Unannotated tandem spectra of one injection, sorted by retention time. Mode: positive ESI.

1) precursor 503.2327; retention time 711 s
149.037 ... 1
165.031 ... 1
217.098 ... 18
247.072 ... 1
297.124 ... 3
315.138 ... 1
353.187 ... 6
371.195 ... 1
447.169 ... 26
503.231 ... 100

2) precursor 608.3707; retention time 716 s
309.346 ... 20
463.293 ... 32
508.471 ... 17
528.336 ... 30
548.210 ... 100
549.285 ... 98
552.276 ... 76
553.177 ... 71
564.233 ... 18
591.360 ... 67

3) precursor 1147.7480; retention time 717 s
532.467 ... 58
723.232 ... 39
1084.226 ... 43
1104.772 ... 31
1105.583 ... 43
1109.852 ... 34
1122.861 ... 54
1128.972 ... 43
1129.852 ... 100
1133.817 ... 65

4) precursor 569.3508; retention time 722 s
337.024 ... 9
405.316 ... 14
457.168 ... 8
510.280 ... 19
511.285 ... 100
513.227 ... 9
531.236 ... 8
551.201 ... 12
554.157 ... 8
555.163 ... 10

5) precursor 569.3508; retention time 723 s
449.223 ... 18
497.176 ... 14
509.128 ... 22
510.293 ... 15
511.252 ... 100
513.246 ... 62
525.221 ... 12
551.422 ... 34
554.217 ... 14
560.545 ... 26

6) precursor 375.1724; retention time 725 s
263.047 ... 46
319.109 ... 100
375.172 ... 55

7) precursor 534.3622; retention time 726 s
347.922 ... 6
375.174 ... 12
376.175 ... 72
377.178 ... 90
432.237 ... 41
433.241 ... 100
474.871 ... 21
488.299 ... 6
489.303 ... 46
534.362 ... 9

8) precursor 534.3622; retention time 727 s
432.229 ... 9
433.230 ... 17
474.992 ... 3
488.364 ... 16
489.362 ... 100

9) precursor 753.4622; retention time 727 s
98.984 ... 100
133.086 ... 2
155.047 ... 21
211.109 ... 23
267.172 ... 13
531.258 ... 9
655.492 ... 20

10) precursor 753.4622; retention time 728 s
211.160 ... 7
267.083 ... 100
364.295 ... 6
531.322 ... 5
654.887 ... 10
655.626 ... 45
693.388 ... 22
735.345 ... 39
736.511 ... 41
744.199 ... 6

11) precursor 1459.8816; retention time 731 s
883.185 ... 52
973.573 ... 54
1370.892 ... 57
1401.704 ... 49
1403.905 ... 49
1406.889 ... 48
1418.252 ... 50
1432.688 ... 54
1440.914 ... 70
1441.877 ... 100

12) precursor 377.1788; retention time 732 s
263.046 ... 7
264.050 ... 24
265.052 ... 34
319.109 ... 3
320.112 ... 34
321.115 ... 100
377.178 ... 76

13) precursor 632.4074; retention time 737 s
527.304 ... 10
533.799 ... 9
547.346 ... 21
560.477 ... 10
572.270 ... 47
586.172 ... 18
587.015 ... 11
589.294 ... 9
614.257 ... 100
615.331 ... 22

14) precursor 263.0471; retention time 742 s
135.162 ... 4
149.193 ... 9
161.107 ... 5
163.161 ... 8
179.161 ... 4
193.175 ... 4
205.092 ... 4
217.150 ... 7
235.177 ... 4
245.169 ... 100

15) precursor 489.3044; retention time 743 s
319.108 ... 5
320.113 ... 13
321.115 ... 15
375.171 ... 11
376.175 ... 63
377.178 ... 100
400.983 ... 3
432.236 ... 4
433.241 ... 17

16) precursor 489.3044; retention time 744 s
376.187 ... 6
377.189 ... 8
431.200 ... 4
432.218 ... 30
433.207 ... 100
433.970 ... 2
471.221 ... 6
472.321 ... 8
480.787 ... 3

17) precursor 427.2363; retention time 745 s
111.061 ... 3
128.973 ... 13
141.180 ... 3
269.158 ... 100
287.141 ... 27
367.104 ... 3
409.274 ... 7

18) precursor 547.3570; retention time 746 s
371.429 ... 7
487.254 ... 42
488.436 ... 6
489.204 ... 5
502.743 ... 5
504.012 ... 5
529.267 ... 25
530.394 ... 100
538.423 ... 14
539.070 ... 8

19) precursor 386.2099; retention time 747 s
228.085 ... 11
274.046 ... 9
300.978 ... 25
313.168 ... 77
315.253 ... 8
325.954 ... 19
327.229 ... 8
342.855 ... 14
368.211 ... 72
369.270 ... 100

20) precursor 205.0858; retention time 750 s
121.101 ... 38
135.117 ... 58
138.992 ... 33
149.132 ... 72
162.930 ... 68
163.005 ... 39
163.967 ... 37
187.924 ... 74
190.079 ... 34
203.085 ... 100

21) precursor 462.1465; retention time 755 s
342.310 ... 4
378.219 ... 4
401.710 ... 5
406.181 ... 3
417.850 ... 5
420.383 ... 4
421.261 ... 3
443.344 ... 7
444.955 ... 100
454.066 ... 3

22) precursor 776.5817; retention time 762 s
184.208 ... 12
591.586 ... 100
652.228 ... 11
663.464 ... 14
678.730 ... 17
699.748 ... 12
716.471 ... 10
723.576 ... 13
758.490 ... 21
759.439 ... 64

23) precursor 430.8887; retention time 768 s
208.881 ... 8
210.930 ... 5
311.267 ... 5
318.882 ... 47
320.862 ... 100
342.980 ... 4
375.124 ... 25
413.264 ... 4

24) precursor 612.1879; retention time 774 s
149.044 ... 26
221.084 ... 27
223.050 ... 16
279.115 ... 40
285.009 ... 24
287.006 ... 19
299.060 ... 19
355.069 ... 71
356.070 ... 38
357.067 ... 100

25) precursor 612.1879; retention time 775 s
355.041 ... 10
355.965 ... 8
357.050 ... 22
579.145 ... 3
594.244 ... 5
595.173 ... 100
596.024 ... 3

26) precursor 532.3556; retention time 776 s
320.919 ... 10
345.927 ... 16
375.171 ... 70
413.862 ... 10
431.234 ... 100
472.875 ... 70
473.877 ... 16
487.296 ... 62
490.886 ... 26
532.353 ... 21

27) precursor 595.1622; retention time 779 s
279.114 ... 12
335.135 ... 41
415.174 ... 10
457.428 ... 15
483.086 ... 14
535.011 ... 15
539.102 ... 100
565.144 ... 36
566.221 ... 12
577.435 ... 19

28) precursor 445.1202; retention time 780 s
325.335 ... 82
326.308 ... 20
341.194 ... 11
355.369 ... 6
357.258 ... 10
385.043 ... 8
389.259 ... 6
427.276 ... 41
428.389 ... 24
429.177 ... 100

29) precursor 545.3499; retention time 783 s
482.476 ... 10
485.101 ... 19
485.929 ... 15
486.962 ... 10
488.093 ... 11
489.220 ... 10
501.048 ... 12
509.435 ... 16
527.247 ... 100
528.358 ... 22

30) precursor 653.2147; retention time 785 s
451.307 ... 23
525.527 ... 26
592.796 ... 85
593.528 ... 22
597.468 ... 60
611.933 ... 30
617.287 ... 25
634.568 ... 45
635.184 ... 100
636.016 ... 61

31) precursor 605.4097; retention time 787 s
265.239 ... 66
267.205 ... 16
321.397 ... 19
530.856 ... 21
531.733 ... 15
546.391 ... 29
547.379 ... 100
549.301 ... 19
587.104 ... 45
588.082 ... 15

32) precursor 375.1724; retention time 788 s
263.047 ... 47
319.109 ... 100
375.172 ... 56

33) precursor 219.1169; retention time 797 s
91.079 ... 68
107.145 ... 6
141.059 ... 100
145.111 ... 9
152.161 ... 6
159.127 ... 13
163.123 ... 11
178.001 ... 13
191.126 ... 9
201.167 ... 21

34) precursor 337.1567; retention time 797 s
169.070 ... 7
197.129 ... 7
235.158 ... 10
259.105 ... 7
261.319 ... 8
277.139 ... 8
279.141 ... 16
301.327 ... 10
319.245 ... 100
320.177 ... 14

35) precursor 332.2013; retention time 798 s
98.984 ... 5
108.144 ... 4
119.086 ... 37
197.880 ... 4
212.239 ... 7
248.201 ... 18
290.248 ... 100
314.220 ... 4
322.820 ... 4
328.015 ... 4

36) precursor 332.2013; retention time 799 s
138.098 ... 11
204.105 ... 10
206.009 ... 7
252.021 ... 24
276.108 ... 11
290.242 ... 100
290.920 ... 9
301.297 ... 6
304.273 ... 32
313.886 ... 5

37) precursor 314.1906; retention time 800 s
137.169 ... 17
201.064 ... 13
219.079 ... 60
219.989 ... 17
254.056 ... 34
258.150 ... 18
268.236 ... 15
285.202 ... 10
296.117 ... 53
297.190 ... 100

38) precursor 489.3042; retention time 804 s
319.107 ... 5
320.112 ... 23
321.115 ... 21
375.171 ... 11
376.175 ... 61
377.177 ... 100
400.985 ... 4
433.240 ... 11

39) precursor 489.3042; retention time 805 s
376.268 ... 8
377.305 ... 8
432.266 ... 34
433.267 ... 100

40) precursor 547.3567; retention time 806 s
485.324 ... 3
487.268 ... 100
488.335 ... 11
491.276 ... 7
505.114 ... 8
513.482 ... 3
529.327 ... 39
530.442 ... 82
531.172 ... 4
538.381 ... 3

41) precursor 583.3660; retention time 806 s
97.040 ... 4
97.076 ... 39
232.857 ... 4
263.040 ... 5
473.147 ... 10
511.558 ... 4
525.252 ... 100
527.133 ... 8
543.253 ... 62
561.267 ... 9

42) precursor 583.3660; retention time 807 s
395.144 ... 6
473.245 ... 11
525.315 ... 100
527.279 ... 28
528.154 ... 20
543.155 ... 13
549.146 ... 8
551.270 ... 10
565.337 ... 32
566.301 ... 11

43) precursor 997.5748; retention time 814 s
234.952 ... 2
291.694 ... 2
376.166 ... 3
509.278 ... 58
510.282 ... 100
511.285 ... 55
539.306 ... 2
733.466 ... 2

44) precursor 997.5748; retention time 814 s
509.380 ... 72
510.397 ... 100
511.380 ... 67
586.161 ... 7
939.326 ... 8
940.525 ... 11
941.658 ... 13
942.478 ... 9
953.644 ... 10
979.512 ... 11

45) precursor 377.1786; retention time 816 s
263.046 ... 16
264.050 ... 61
265.052 ... 85
319.109 ... 3
320.112 ... 33
321.115 ... 100
377.178 ... 33

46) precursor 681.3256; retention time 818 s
195.086 ... 61
478.456 ... 15
606.993 ... 37
624.840 ... 35
625.458 ... 64
626.462 ... 35
640.171 ... 62
652.156 ... 41
658.315 ... 30
663.813 ... 100

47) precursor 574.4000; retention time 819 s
383.660 ... 4
431.354 ... 15
486.448 ... 6
487.331 ... 100
488.461 ... 5
514.037 ... 4
539.310 ... 4
556.325 ... 13
557.396 ... 9
565.721 ... 5

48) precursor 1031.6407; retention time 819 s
263.037 ... 5
375.163 ... 11
531.249 ... 7
563.210 ... 6
733.587 ... 5
863.314 ... 12
919.381 ... 40
920.373 ... 18
975.441 ... 100
976.440 ... 32

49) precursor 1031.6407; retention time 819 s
529.236 ... 5
919.515 ... 10
920.545 ... 4
972.952 ... 3
973.835 ... 4
974.481 ... 45
975.481 ... 100
976.479 ... 38
1013.579 ... 5
1014.645 ... 3

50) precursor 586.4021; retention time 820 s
431.311 ... 7
487.313 ... 37
525.344 ... 18
526.266 ... 100
527.274 ... 16
530.223 ... 8
544.434 ... 8
545.265 ... 52
568.467 ... 13
569.429 ... 51

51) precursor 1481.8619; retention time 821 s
875.242 ... 39
995.607 ... 100
997.567 ... 47
1079.483 ... 43
1248.408 ... 44
1250.538 ... 93
1253.840 ... 44
1425.905 ... 69
1432.616 ... 48
1445.601 ... 84

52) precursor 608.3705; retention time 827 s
472.249 ... 27
545.214 ... 45
548.333 ... 100
549.279 ... 37
552.218 ... 54
560.238 ... 23
565.228 ... 47
590.218 ... 93
591.525 ... 72
593.227 ... 47

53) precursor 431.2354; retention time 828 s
98.984 ... 93
208.953 ... 35
210.950 ... 17
263.046 ... 3
318.924 ... 3
319.109 ... 29
320.919 ... 6
343.014 ... 3
375.172 ... 100
431.236 ... 3

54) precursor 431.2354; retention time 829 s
208.881 ... 3
318.895 ... 19
320.028 ... 2
320.884 ... 37
375.124 ... 100

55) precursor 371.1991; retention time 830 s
158.935 ... 9
214.998 ... 22
259.113 ... 8
353.208 ... 3
355.002 ... 100

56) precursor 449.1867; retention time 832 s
146.925 ... 7
164.940 ... 3
242.937 ... 100
392.084 ... 5
393.054 ... 31
404.147 ... 2
417.128 ... 28
431.187 ... 4

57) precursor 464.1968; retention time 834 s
256.980 ... 23
258.080 ... 8
323.225 ... 3
403.946 ... 7
407.047 ... 11
408.247 ... 48
445.672 ... 7
446.383 ... 14
447.182 ... 100
455.411 ... 10

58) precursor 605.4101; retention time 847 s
265.160 ... 46
267.284 ... 21
321.261 ... 11
544.962 ... 17
546.115 ... 18
547.325 ... 100
549.119 ... 15
569.037 ... 18
587.163 ... 35
588.261 ... 15

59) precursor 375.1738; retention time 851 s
263.047 ... 58
319.109 ... 100
375.172 ... 46

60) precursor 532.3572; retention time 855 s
195.002 ... 18
288.909 ... 66
300.910 ... 39
306.919 ... 27
347.922 ... 18
375.171 ... 50
376.175 ... 100
432.237 ... 29
474.871 ... 49
492.881 ... 19

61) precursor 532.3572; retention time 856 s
194.904 ... 5
431.293 ... 7
432.202 ... 18
473.726 ... 6
474.846 ... 4
487.437 ... 12
488.298 ... 100
488.968 ... 4
515.222 ... 6
516.326 ... 3

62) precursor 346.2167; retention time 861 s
207.129 ... 70
233.143 ... 9
270.955 ... 5
302.074 ... 16
304.092 ... 12
305.006 ... 10
311.148 ... 100
314.256 ... 9
328.196 ... 15
329.255 ... 17

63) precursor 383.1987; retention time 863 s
235.291 ... 8
243.130 ... 8
257.132 ... 8
263.163 ... 19
307.010 ... 7
323.223 ... 8
339.371 ... 6
341.002 ... 13
351.271 ... 83
365.247 ... 100

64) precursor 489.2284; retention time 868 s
377.342 ... 8
400.994 ... 9
402.014 ... 6
429.368 ... 6
432.199 ... 26
433.244 ... 100
443.173 ... 48
445.249 ... 6
453.354 ... 9
471.340 ... 14

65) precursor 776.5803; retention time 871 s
481.854 ... 11
591.551 ... 87
638.522 ... 8
655.434 ... 7
674.794 ... 7
744.394 ... 6
758.130 ... 22
759.673 ... 100
762.064 ... 13
776.573 ... 60

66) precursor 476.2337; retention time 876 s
388.123 ... 2
420.365 ... 6
431.167 ... 100
432.015 ... 3
435.081 ... 2
458.099 ... 10
459.376 ... 31

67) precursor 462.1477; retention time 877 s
141.942 ... 6
236.729 ... 6
236.815 ... 6
264.267 ... 22
282.279 ... 100
287.097 ... 6
327.190 ... 7
341.016 ... 8
359.028 ... 17
428.495 ... 6

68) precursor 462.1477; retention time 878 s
264.331 ... 14
282.286 ... 12
300.242 ... 6
383.175 ... 5
402.010 ... 23
417.214 ... 6
427.460 ... 5
444.241 ... 76
445.166 ... 100
446.236 ... 5

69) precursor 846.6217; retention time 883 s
562.227 ... 20
564.295 ... 39
605.577 ... 26
661.719 ... 100
679.605 ... 9
748.774 ... 11
759.547 ... 33
818.559 ... 10
828.487 ... 50
829.511 ... 16

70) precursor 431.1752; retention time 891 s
215.082 ... 11
241.155 ... 15
243.083 ... 6
271.178 ... 37
279.105 ... 14
318.979 ... 29
320.897 ... 22
335.155 ... 100
353.256 ... 7
375.088 ... 85

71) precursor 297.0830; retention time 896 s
181.121 ... 3
205.131 ... 2
219.043 ... 22
279.189 ... 59
281.006 ... 100

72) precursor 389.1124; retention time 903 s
255.256 ... 9
327.093 ... 10
329.159 ... 27
331.161 ... 14
333.139 ... 100
345.125 ... 14
347.067 ... 12
353.248 ... 13
371.145 ... 72
372.282 ... 11

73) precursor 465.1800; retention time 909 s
331.116 ... 3
387.193 ... 66
409.083 ... 21
433.152 ... 100
447.338 ... 3

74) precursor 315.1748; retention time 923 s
117.040 ... 100
121.048 ... 3
193.040 ... 18
195.058 ... 8
297.139 ... 12

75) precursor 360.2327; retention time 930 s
254.313 ... 22
289.180 ... 16
300.225 ... 49
303.162 ... 19
315.247 ... 45
316.103 ... 15
325.194 ... 43
342.246 ... 100
343.269 ... 34
344.026 ... 23

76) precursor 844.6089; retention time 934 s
603.451 ... 5
659.569 ... 100
746.655 ... 6
757.500 ... 5
784.616 ... 7
785.586 ... 6
826.279 ... 18
827.190 ... 4
828.042 ... 4
829.617 ... 4

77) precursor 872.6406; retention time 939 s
184.140 ... 5
588.341 ... 8
687.668 ... 100
705.626 ... 4
752.719 ... 5
785.616 ... 20
786.573 ... 3
836.410 ... 8
854.618 ... 15
855.442 ... 6

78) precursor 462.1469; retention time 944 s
124.129 ... 30
149.045 ... 43
269.245 ... 40
276.707 ... 32
300.117 ... 30
321.030 ... 71
322.033 ... 81
341.015 ... 78
359.027 ... 100
378.095 ... 56

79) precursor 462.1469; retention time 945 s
377.209 ... 4
405.041 ... 13
406.056 ... 25
417.818 ... 5
419.709 ... 5
426.184 ... 6
443.510 ... 7
444.291 ... 17
445.096 ... 100
453.704 ... 6

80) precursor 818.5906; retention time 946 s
516.165 ... 6
633.523 ... 100
659.664 ... 8
720.690 ... 13
774.174 ... 9
799.646 ... 8
800.527 ... 17
801.692 ... 17
809.861 ... 9
813.979 ... 7

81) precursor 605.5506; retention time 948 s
265.215 ... 11
321.180 ... 5
545.521 ... 8
546.430 ... 4
547.376 ... 24
569.267 ... 5
570.484 ... 5
587.252 ... 14
588.394 ... 35
605.555 ... 100

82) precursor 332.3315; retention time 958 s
119.060 ... 16
212.168 ... 25
214.191 ... 6
290.203 ... 3
314.203 ... 1
315.177 ... 1
332.329 ... 100

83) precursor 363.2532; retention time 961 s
99.101 ... 28
148.939 ... 19
195.118 ... 22
247.034 ... 100
257.197 ... 7
265.151 ... 21
303.097 ... 8
304.769 ... 6
327.154 ... 4
345.131 ... 32

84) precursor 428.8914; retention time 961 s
98.984 ... 100
149.045 ... 7
208.953 ... 24
309.127 ... 3
318.922 ... 2
323.143 ... 4
341.018 ... 10
359.028 ... 14
361.962 ... 2
371.958 ... 2

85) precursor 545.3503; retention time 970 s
283.330 ... 12
355.194 ... 10
485.047 ... 35
486.003 ... 27
486.990 ... 29
500.775 ... 24
502.095 ... 20
509.731 ... 19
527.269 ... 100
528.041 ... 59

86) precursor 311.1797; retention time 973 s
105.121 ... 14
151.163 ... 7
167.070 ... 11
181.158 ... 11
193.140 ... 6
205.053 ... 27
207.206 ... 10
233.117 ... 100
275.271 ... 8
293.223 ... 24

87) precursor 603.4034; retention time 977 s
483.256 ... 4
518.360 ... 16
545.434 ... 100
550.302 ... 4
560.897 ... 4
571.174 ... 3
585.198 ... 17
586.535 ... 5
591.399 ... 3
594.446 ... 3

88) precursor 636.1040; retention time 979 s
575.606 ... 43
577.670 ... 12
579.164 ... 15
580.331 ... 57
592.080 ... 15
600.630 ... 18
617.783 ... 18
618.446 ... 100
619.151 ... 21
627.235 ... 14

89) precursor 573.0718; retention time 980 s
184.007 ... 70
383.397 ... 17
441.681 ... 15
511.354 ... 35
512.887 ... 34
515.162 ... 24
529.254 ... 22
554.627 ... 54
555.471 ... 100
556.464 ... 14

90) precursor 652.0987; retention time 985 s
143.054 ... 2
170.995 ... 11
494.343 ... 2
633.220 ... 5
634.317 ... 16
635.102 ... 100
635.764 ... 3

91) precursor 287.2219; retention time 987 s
177.053 ... 100
178.144 ... 5
183.193 ... 3
205.150 ... 6
209.155 ... 3
224.950 ... 4
227.075 ... 13
241.232 ... 5
245.210 ... 5
269.193 ... 27

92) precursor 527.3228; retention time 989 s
135.043 ... 3
191.102 ... 48
398.153 ... 44
454.159 ... 46
467.123 ... 3
469.974 ... 3
484.278 ... 10
509.210 ... 17
510.311 ... 100
511.014 ... 4

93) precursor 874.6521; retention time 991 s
564.329 ... 5
590.176 ... 7
687.844 ... 5
689.670 ... 100
690.652 ... 5
713.524 ... 5
787.548 ... 22
817.392 ... 5
856.205 ... 13
856.851 ... 14

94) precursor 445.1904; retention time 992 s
215.129 ... 12
241.136 ... 24
271.116 ... 40
279.100 ... 11
333.091 ... 18
335.136 ... 67
353.231 ... 7
389.099 ... 100
427.180 ... 6
429.076 ... 27

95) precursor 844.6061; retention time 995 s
453.277 ... 4
564.395 ... 9
578.357 ... 8
659.720 ... 100
746.662 ... 9
759.424 ... 5
799.027 ... 7
826.490 ... 18
827.531 ... 7
830.035 ... 5

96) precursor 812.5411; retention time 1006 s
207.981 ... 100
454.215 ... 6
530.272 ... 6
605.569 ... 73
627.591 ... 52
645.555 ... 8
714.661 ... 45
725.552 ... 77
794.338 ... 13
795.297 ... 12

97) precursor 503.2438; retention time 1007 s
281.188 ... 14
297.154 ... 13
362.316 ... 26
384.890 ... 7
443.055 ... 23
445.008 ... 15
447.230 ... 9
467.413 ... 11
485.455 ... 79
486.378 ... 100

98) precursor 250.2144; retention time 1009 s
118.981 ... 13
151.129 ... 15
164.093 ... 12
190.092 ... 16
191.155 ... 14
194.103 ... 25
204.185 ... 25
208.212 ... 15
232.177 ... 100
233.077 ... 16

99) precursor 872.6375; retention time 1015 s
588.301 ... 5
631.585 ... 5
687.708 ... 100
785.594 ... 20
786.574 ... 4
812.753 ... 5
829.461 ... 4
846.512 ... 3
854.942 ... 10
855.707 ... 5

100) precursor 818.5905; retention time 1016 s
633.641 ... 100
698.466 ... 13
720.497 ... 22
731.596 ... 24
756.636 ... 17
759.708 ... 13
778.734 ... 10
800.370 ... 39
801.585 ... 12
803.530 ... 12

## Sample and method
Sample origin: Homo sapiens
Acquired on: LTQ Orbitrap Velos
Preparation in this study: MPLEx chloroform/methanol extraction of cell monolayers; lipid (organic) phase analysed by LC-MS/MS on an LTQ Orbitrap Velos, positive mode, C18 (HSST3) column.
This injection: strain: Calu-3; time: 0 h; method: lipidomics LC-MS/MS, positive mode, C18 column, LTQ Orbitrap Velos; treatment: mock infection; material: cultured lung cells, lipid extract; extract: MPLEx chloroform/methanol, organic phase (lipids)
Title: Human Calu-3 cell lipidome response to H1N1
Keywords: omics, lipidomics, H7N9
